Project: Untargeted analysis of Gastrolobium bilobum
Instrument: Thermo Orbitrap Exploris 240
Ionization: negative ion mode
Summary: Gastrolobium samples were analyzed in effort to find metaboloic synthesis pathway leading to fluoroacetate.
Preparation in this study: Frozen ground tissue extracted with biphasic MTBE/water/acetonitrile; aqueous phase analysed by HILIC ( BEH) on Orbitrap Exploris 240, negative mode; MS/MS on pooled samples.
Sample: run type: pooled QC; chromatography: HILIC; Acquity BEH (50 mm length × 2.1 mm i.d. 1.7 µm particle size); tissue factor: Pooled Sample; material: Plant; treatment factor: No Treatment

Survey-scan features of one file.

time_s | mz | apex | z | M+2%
10 | 525.2934 | 5.4e4 | - | -
10 | 583.3860 | 5.9e5 | 1 | 11
10 | 195.1391 | 2.4e5 | - | -
10 | 556.4586 | 1.9e5 | - | -
10 | 346.1773 | 1.7e5 | - | -
10 | 564.3445 | 1.7e5 | 1 | -
10 | 82.9719 | 1.3e5 | - | -
10 | 63.0440 | 9.9e4 | - | -
10 | 87.0087 | 9.3e4 | - | -
10 | 270.2074 | 9.2e4 | - | -
10 | 259.0303 | 9.1e4 | - | -
10 | 219.9501 | 8.7e4 | - | -
10 | 263.1652 | 8.0e4 | - | -
10 | 88.0040 | 7.8e4 | - | -
10 | 511.3281 | 7.6e4 | - | -
10 | 285.1165 | 7.5e4 | - | -
10 | 599.3810 | 7.5e4 | - | -
10 | 309.1537 | 6.4e4 | - | -
10 | 177.0957 | 6.3e4 | - | -
10 | 114.9341 | 6.1e4 | - | -
10 | 145.9310 | 5.9e4 | - | -
10 | 382.3328 | 5.3e5 | 1 | -
10 | 311.1687 | 5.2e5 | 1 | -
10 | 325.1844 | 3.7e5 | 1 | -
10 | 412.1923 | 3.1e5 | 1 | -
10 | 297.1530 | 3.1e5 | 1 | -
10 | 580.3390 | 3.0e5 | 1 | -
10 | 283.2643 | 2.7e5 | - | -
10 | 395.2440 | 2.0e5 | 1 | -
10 | 477.2545 | 1.7e5 | 1 | -
10 | 528.0876 | 1.7e5 | 1 | 86
10 | 379.1949 | 1.6e5 | - | -
10 | 80.9168 | 1.6e5 | - | -
10 | 277.1842 | 1.5e5 | - | -
10 | 399.3225 | 1.5e5 | - | -
10 | 384.1642 | 1.3e5 | - | -
10 | 265.1479 | 1.3e5 | - | -
10 | 216.0877 | 1.2e5 | - | -
10 | 372.3038 | 1.2e5 | - | -
10 | 572.4533 | 1.2e5 | 1 | -
10 | 289.1810 | 1.1e5 | - | -
10 | 330.1709 | 1.1e5 | - | -
10 | 78.9189 | 1.0e5 | - | -
10 | 339.2000 | 1.0e5 | - | -
10 | 165.0191 | 1.0e5 | - | -
10 | 393.1960 | 1.0e5 | - | -
10 | 305.2156 | 9.9e4 | - | -
10 | 371.2592 | 9.0e4 | - | -
10 | 338.1612 | 8.7e4 | - | -
10 | 353.2012 | 8.6e4 | - | -
10 | 117.9287 | 8.1e4 | - | -
10 | 102.9319 | 7.5e4 | - | -
10 | 157.1233 | 7.4e4 | - | -
10 | 425.3061 | 6.9e4 | - | -
10 | 173.0456 | 6.8e4 | - | -
10 | 278.1396 | 6.7e4 | - | -
10 | 437.2560 | 6.6e4 | - | -
10 | 281.9501 | 6.2e4 | - | -
10 | 329.1185 | 6.0e4 | - | -
10 | 405.2284 | 5.6e4 | - | -
10 | 187.0611 | 5.3e4 | - | -
10 | 296.1501 | 5.3e4 | - | -
10 | 536.9871 | 4.5e5 | 1 | 76
10 | 410.2912 | 3.8e5 | - | -
10 | 297.2436 | 3.3e5 | 1 | -
10 | 80.9748 | 3.1e5 | - | -
10 | 534.9893 | 2.3e5 | - | -
10 | 596.3343 | 1.6e5 | 1 | -
10 | 294.1349 | 1.3e5 | - | -
10 | 63.9926 | 1.3e5 | - | -
10 | 60.7801 | 1.2e5 | - | -
10 | 317.1394 | 1.1e5 | - | -
10 | 501.0684 | 1.0e5 | - | -
10 | 303.1602 | 1.0e5 | - | -
10 | 566.0045 | 1.0e5 | - | -
10 | 403.3065 | 9.7e4 | - | -
10 | 503.0656 | 8.8e4 | - | -
10 | 209.1184 | 6.5e4 | - | -
10 | 540.9820 | 6.2e4 | - | -
10 | 61.0021 | 5.5e4 | - | -
10 | 301.1449 | 5.4e4 | - | -
10 | 60.5581 | 5.4e4 | - | -
11 | 377.1970 | 2.6e5 | - | -
11 | 285.9086 | 2.3e5 | - | -
11 | 355.1765 | 2.1e5 | - | -
11 | 685.2601 | 1.9e5 | - | -
11 | 683.2620 | 1.7e5 | - | -
11 | 400.2627 | 1.5e5 | - | -
11 | 396.3120 | 1.5e5 | - | -
11 | 445.3292 | 1.5e5 | - | -
11 | 537.2942 | 1.4e5 | - | -
11 | 171.0663 | 1.4e5 | - | -
11 | 239.9031 | 1.2e5 | - | -
11 | 99.9258 | 1.1e5 | - | -
11 | 364.2859 | 1.0e5 | - | -
11 | 317.2125 | 9.4e4 | - | -
11 | 386.2831 | 8.9e4 | - | -
11 | 339.2541 | 8.8e4 | - | -
11 | 62.9854 | 8.4e4 | - | -
11 | 236.9528 | 6.3e4 | - | -
11 | 261.0979 | 6.2e4 | - | -
11 | 341.2334 | 6.1e4 | - | -
11 | 336.1200 | 5.9e4 | - | -
11 | 158.9755 | 5.8e4 | - | -
11 | 398.3277 | 5.7e5 | - | -
11 | 395.2916 | 5.4e5 | 1 | -
11 | 433.2841 | 3.7e5 | 1 | 43
11 | 427.2816 | 3.7e5 | 1 | -
11 | 564.0063 | 1.8e5 | - | -
11 | 280.1554 | 1.5e5 | - | -
11 | 355.1582 | 1.5e5 | - | -
11 | 341.1972 | 1.5e5 | - | -
11 | 441.2979 | 1.2e5 | - | -
11 | 235.0725 | 1.2e5 | - | -
11 | 275.1652 | 1.2e5 | - | -
11 | 272.1869 | 1.1e5 | - | -
11 | 271.0823 | 1.1e5 | - | -
11 | 194.0822 | 1.1e5 | - | -
11 | 280.1192 | 1.1e5 | - | -
11 | 395.2076 | 1.0e5 | - | -
11 | 337.2135 | 1.0e5 | - | -
11 | 393.2768 | 9.2e4 | - | -
11 | 325.2386 | 8.1e4 | - | -
11 | 419.2034 | 7.0e4 | - | -
11 | 295.1916 | 6.7e4 | - | -
11 | 353.2701 | 6.7e4 | - | -
11 | 228.1605 | 5.1e4 | - | -
11 | 460.3029 | 6.3e5 | 1 | -
11 | 420.2890 | 2.5e5 | - | -
11 | 325.1659 | 2.5e5 | 1 | 32
11 | 308.1503 | 2.0e5 | - | -
11 | 353.1609 | 1.8e5 | - | -
11 | 415.2828 | 1.5e5 | - | -
11 | 323.2229 | 1.4e5 | - | -
11 | 376.2624 | 1.3e5 | - | -
11 | 195.1027 | 1.3e5 | - | -
11 | 422.2858 | 9.2e4 | - | -
11 | 230.0281 | 8.5e4 | - | -
11 | 485.3483 | 7.3e4 | - | -
11 | 366.3014 | 7.1e4 | - | -
11 | 382.2967 | 6.8e4 | - | -
11 | 298.1199 | 6.7e4 | - | -
11 | 439.3793 | 6.0e4 | - | -
11 | 177.0917 | 5.4e4 | - | -
11 | 251.0957 | 5.3e4 | - | -
11 | 267.1238 | 5.2e4 | - | -
11 | 357.1558 | 5.1e4 | - | -
11 | 418.2731 | 4.5e5 | 1 | 28
11 | 311.2229 | 4.2e5 | 1 | -
11 | 411.3481 | 3.0e5 | 1 | -
11 | 384.2149 | 2.7e5 | 1 | -
11 | 403.2812 | 2.7e5 | - | -
11 | 293.1507 | 1.9e5 | - | -
11 | 297.2071 | 1.6e5 | - | -
11 | 458.2878 | 1.4e5 | - | -
11 | 432.2715 | 1.4e5 | - | -
11 | 152.0354 | 1.2e5 | - | -
11 | 439.3067 | 9.7e4 | - | -
11 | 297.1705 | 9.6e4 | - | -
11 | 562.0082 | 9.3e4 | - | -
11 | 251.1289 | 8.0e4 | - | -
11 | 224.1656 | 7.5e4 | - | -
11 | 457.2931 | 7.1e4 | - | -
11 | 387.2511 | 6.9e4 | - | -
11 | 231.9166 | 6.7e4 | - | -
11 | 387.2866 | 6.0e4 | - | -
11 | 317.1760 | 5.7e4 | - | -
11 | 338.1362 | 5.5e4 | - | -
11 | 138.0197 | 5.5e5 | - | -
11 | 385.2959 | 4.0e5 | - | -
11 | 501.2689 | 3.5e5 | 1 | -
11 | 311.1502 | 3.1e5 | - | -
11 | 165.0306 | 2.3e5 | - | -
11 | 281.1396 | 1.9e5 | - | -
11 | 309.2072 | 1.7e5 | - | -
11 | 385.2348 | 1.6e5 | - | -
11 | 444.2969 | 1.4e5 | - | -
11 | 220.0980 | 1.2e5 | - | -
11 | 395.1753 | 9.2e4 | - | -
11 | 455.2641 | 8.9e4 | - | -
11 | 399.1839 | 7.5e4 | - | -
11 | 285.1708 | 5.4e4 | - | -
11 | 271.2279 | 5.7e5 | 1 | -
11 | 295.1552 | 5.2e5 | 1 | -
11 | 473.2829 | 4.7e5 | 1 | -
11 | 238.0721 | 3.5e5 | - | -
11 | 283.1915 | 2.5e5 | 1 | -
11 | 421.1415 | 2.3e5 | - | -
11 | 425.3272 | 2.1e5 | 1 | -
11 | 376.1879 | 1.8e5 | - | -
11 | 341.1611 | 1.5e5 | - | -
11 | 394.2193 | 1.5e5 | - | -
11 | 417.2606 | 1.4e5 | - | -
11 | 453.3585 | 1.2e5 | - | -
11 | 281.1760 | 9.6e4 | - | -
11 | 380.2806 | 9.5e4 | - | -
11 | 518.2592 | 9.0e4 | - | -
11 | 335.2243 | 8.8e4 | - | -
11 | 423.1388 | 8.0e4 | - | -
11 | 197.0203 | 7.6e4 | - | -
11 | 371.1531 | 7.5e4 | - | -
11 | 311.1865 | 7.3e4 | - | -
11 | 249.9423 | 6.5e4 | - | -
11 | 371.2441 | 6.5e4 | - | -
11 | 426.2863 | 6.3e4 | - | -
11 | 371.1708 | 5.8e4 | - | -
11 | 185.9474 | 5.5e4 | - | -
11 | 333.2071 | 5.3e4 | - | -
11 | 358.1508 | 5.3e4 | - | -
11 | 434.2678 | 5.2e4 | - | -
11 | 430.2270 | 4.2e5 | 1 | -
11 | 240.1606 | 4.1e5 | - | -
11 | 329.0853 | 3.6e5 | - | -
11 | 309.1709 | 2.8e5 | - | -
11 | 403.2083 | 2.3e5 | - | -
11 | 241.1445 | 1.8e5 | - | -
11 | 401.2296 | 1.7e5 | - | -
11 | 325.2021 | 1.7e5 | - | -
11 | 377.2292 | 1.5e5 | - | -
11 | 341.1756 | 1.1e5 | - | -
11 | 434.2143 | 1.1e5 | - | -
11 | 188.9418 | 1.0e5 | - | -
11 | 384.2755 | 9.8e4 | - | -
11 | 327.1812 | 9.5e4 | - | -
11 | 442.2812 | 9.2e4 | - | -
11 | 321.1385 | 8.7e4 | - | -
11 | 417.2252 | 7.7e4 | - | -
11 | 247.1189 | 7.4e4 | - | -
11 | 391.2003 | 7.4e4 | - | -
11 | 325.1297 | 7.4e4 | - | -
11 | 210.0772 | 7.1e4 | - | -
11 | 495.2955 | 6.8e4 | - | -
11 | 487.2485 | 6.8e4 | - | -
11 | 283.1552 | 6.7e4 | - | -
11 | 349.8671 | 6.4e4 | - | -
11 | 297.1343 | 6.3e4 | - | -
11 | 307.1551 | 6.2e4 | - | -
11 | 405.2051 | 6.1e4 | - | -
11 | 327.1451 | 6.0e4 | - | -
11 | 225.1497 | 6.0e4 | - | -
11 | 355.2854 | 5.7e4 | - | -
12 | 320.1828 | 5.0e5 | - | -
12 | 446.3125 | 4.9e5 | - | -
12 | 433.3279 | 4.9e5 | 1 | -
12 | 416.3384 | 4.9e5 | 1 | -
12 | 274.1772 | 4.4e5 | 1 | -
12 | 432.3333 | 3.8e5 | - | -
12 | 418.2198 | 3.4e5 | - | -
12 | 449.3239 | 3.3e5 | 1 | -
12 | 200.1041 | 2.2e5 | - | -
12 | 121.0295 | 1.9e5 | - | -
12 | 499.1716 | 1.8e5 | 1 | -
12 | 179.0099 | 1.7e5 | - | -
12 | 255.1601 | 1.7e5 | - | -
12 | 449.2791 | 1.7e5 | 1 | -
12 | 310.1543 | 1.6e5 | - | -
12 | 406.3095 | 1.4e5 | - | -
12 | 401.2656 | 1.1e5 | - | -
12 | 422.3043 | 9.4e4 | - | -
12 | 169.0506 | 8.2e4 | - | -
12 | 312.1526 | 7.0e4 | - | -
12 | 243.1239 | 5.7e4 | - | -
12 | 357.2285 | 5.5e4 | - | -
12 | 241.1561 | 5.3e4 | - | -
12 | 476.2979 | 5.9e5 | 1 | -
12 | 337.1732 | 5.8e5 | - | -
12 | 165.0557 | 3.5e5 | - | -
12 | 299.1500 | 3.1e5 | 1 | -
12 | 209.1547 | 2.6e5 | - | -
12 | 436.2834 | 1.9e5 | 1 | 40
12 | 427.3429 | 1.2e5 | - | -
12 | 254.1398 | 1.1e5 | - | -
12 | 492.2930 | 1.1e5 | - | -
12 | 229.1810 | 1.0e5 | - | -
12 | 455.3744 | 9.8e4 | - | -
12 | 443.2768 | 9.7e4 | - | -
12 | 199.0612 | 9.0e4 | - | -
12 | 415.2334 | 7.5e4 | - | -
12 | 219.0985 | 5.6e5 | - | -
12 | 463.3026 | 5.5e5 | 1 | -
12 | 99.0199 | 2.3e5 | - | -
12 | 356.1714 | 2.1e5 | - | -
12 | 294.1809 | 1.8e5 | - | -
12 | 233.1031 | 1.2e5 | - | -
12 | 327.1601 | 1.1e5 | - | -
12 | 532.3602 | 1.0e5 | - | -
12 | 259.1188 | 7.9e4 | - | -
12 | 479.2977 | 7.4e4 | - | -
12 | 316.1402 | 7.3e4 | - | -
12 | 176.0353 | 6.3e4 | - | -
12 | 180.8997 | 6.2e4 | - | -
12 | 287.0863 | 6.0e4 | - | -
12 | 515.3706 | 5.5e4 | - | -
12 | 483.1619 | 1.3e5 | - | -
12 | 231.0510 | 7.8e4 | - | -
12 | 407.1696 | 6.2e4 | - | -
12 | 181.0871 | 6.1e4 | - | -
12 | 453.2588 | 2.2e5 | - | -
12 | 407.2533 | 1.3e5 | 1 | -
12 | 327.2543 | 1.1e5 | - | -
12 | 439.1906 | 1.0e5 | - | -
12 | 395.2440 | 9.3e4 | - | -
12 | 270.1711 | 9.2e4 | - | -
12 | 262.1450 | 8.4e4 | - | -
12 | 319.1880 | 7.8e4 | - | -
12 | 345.2035 | 6.5e4 | - | -
12 | 456.1431 | 5.9e4 | - | -
12 | 335.1840 | 5.2e4 | - | -
12 | 313.2022 | 5.4e5 | 1 | -
12 | 313.2385 | 4.9e5 | 1 | -
12 | 331.1876 | 4.4e5 | - | -
12 | 502.0902 | 2.2e5 | 1 | -
12 | 321.2106 | 1.8e5 | - | -
12 | 333.1668 | 1.6e5 | - | -
12 | 303.1561 | 1.4e5 | - | -
12 | 307.1949 | 1.4e5 | - | -
12 | 473.0736 | 1.2e5 | - | -
12 | 382.1846 | 1.2e5 | - | -
12 | 302.1975 | 1.1e5 | - | -
12 | 477.2818 | 9.2e4 | - | -
12 | 195.0663 | 8.2e4 | - | -
12 | 439.1539 | 7.2e4 | - | -
12 | 186.9199 | 6.9e4 | - | -
12 | 475.1973 | 6.5e4 | - | -
12 | 284.1142 | 5.5e4 | - | -
12 | 249.1496 | 6.3e5 | 1 | -
12 | 183.0047 | 3.5e5 | - | -
12 | 500.0921 | 2.4e5 | - | -
12 | 227.1289 | 2.3e5 | 1 | -
12 | 135.9710 | 1.7e5 | - | -
12 | 475.0713 | 1.2e5 | - | -
12 | 304.1684 | 1.0e5 | - | -
12 | 351.2197 | 7.7e4 | - | -
12 | 236.0677 | 7.3e4 | - | -
12 | 435.2714 | 7.2e4 | - | -
12 | 282.2074 | 6.7e4 | - | -
12 | 320.1464 | 6.5e4 | - | -
12 | 321.1675 | 5.5e4 | - | -
13 | 279.0946 | 3.5e5 | - | -
13 | 216.0990 | 3.2e5 | - | -
13 | 378.2503 | 2.5e5 | 1 | -
13 | 495.2568 | 2.0e5 | 1 | 35
13 | 51.0315 | 1.6e5 | - | -
13 | 458.2719 | 9.1e4 | - | -
13 | 527.2674 | 7.2e4 | - | -
13 | 330.0922 | 6.7e4 | - | -
13 | 270.0733 | 5.4e4 | - | -
13 | 351.2315 | 5.3e4 | - | -
13 | 173.0091 | 6.2e5 | 1 | -
13 | 337.2056 | 3.3e5 | 1 | -
13 | 117.0193 | 2.9e5 | - | -
13 | 420.2355 | 1.3e5 | - | -
13 | 153.0194 | 1.3e5 | - | -
13 | 239.0563 | 1.2e5 | - | -
13 | 207.0775 | 8.9e4 | - | -
13 | 345.1321 | 7.4e4 | - | -
13 | 136.8917 | 6.3e4 | - | -
13 | 388.1615 | 6.3e4 | - | -
13 | 393.1966 | 6.0e4 | - | -
13 | 115.0037 | 5.9e4 | - | -
13 | 235.9968 | 5.0e5 | - | -
13 | 200.0200 | 3.5e5 | 1 | -
13 | 466.1746 | 3.0e5 | - | -
13 | 279.1635 | 2.6e5 | - | -
13 | 259.0030 | 2.1e5 | - | -
13 | 57.9757 | 2.1e5 | - | -
13 | 237.9938 | 1.5e5 | - | -
13 | 478.1720 | 1.1e5 | - | -
13 | 332.0220 | 1.1e5 | - | -
13 | 323.1894 | 9.8e4 | - | -
13 | 72.9931 | 9.2e4 | - | -
13 | 364.0100 | 7.8e4 | - | -
13 | 377.0699 | 7.8e4 | - | -
13 | 291.1603 | 6.9e4 | - | -
13 | 419.2229 | 6.6e4 | - | -
13 | 621.3472 | 6.4e4 | - | -
13 | 327.2907 | 5.3e4 | - | -
13 | 299.1865 | 3.0e5 | 1 | -
13 | 158.9250 | 2.6e5 | - | -
13 | 254.1762 | 2.1e5 | 1 | -
13 | 225.1132 | 1.7e5 | - | -
13 | 134.8946 | 1.5e5 | - | -
13 | 155.8742 | 9.0e4 | - | -
13 | 465.3189 | 6.0e4 | - | -
13 | 214.9880 | 5.9e4 | - | -
13 | 449.3234 | 1.6e5 | 1 | -
13 | 350.1253 | 8.6e4 | - | -
13 | 290.1245 | 6.4e4 | - | -
13 | 488.2438 | 5.2e4 | - | -
13 | 472.2486 | 3.0e5 | 1 | -
13 | 285.2435 | 2.7e5 | - | -
13 | 211.0612 | 2.1e5 | - | -
13 | 381.2316 | 2.0e5 | - | -
13 | 409.2531 | 1.2e5 | - | -
13 | 455.2585 | 1.1e5 | - | -
13 | 215.1653 | 8.0e4 | - | -
13 | 315.0511 | 5.8e4 | - | -
13 | 329.2335 | 5.3e5 | 1 | -
13 | 364.1614 | 3.1e5 | - | -
13 | 270.2075 | 2.0e5 | 1 | -
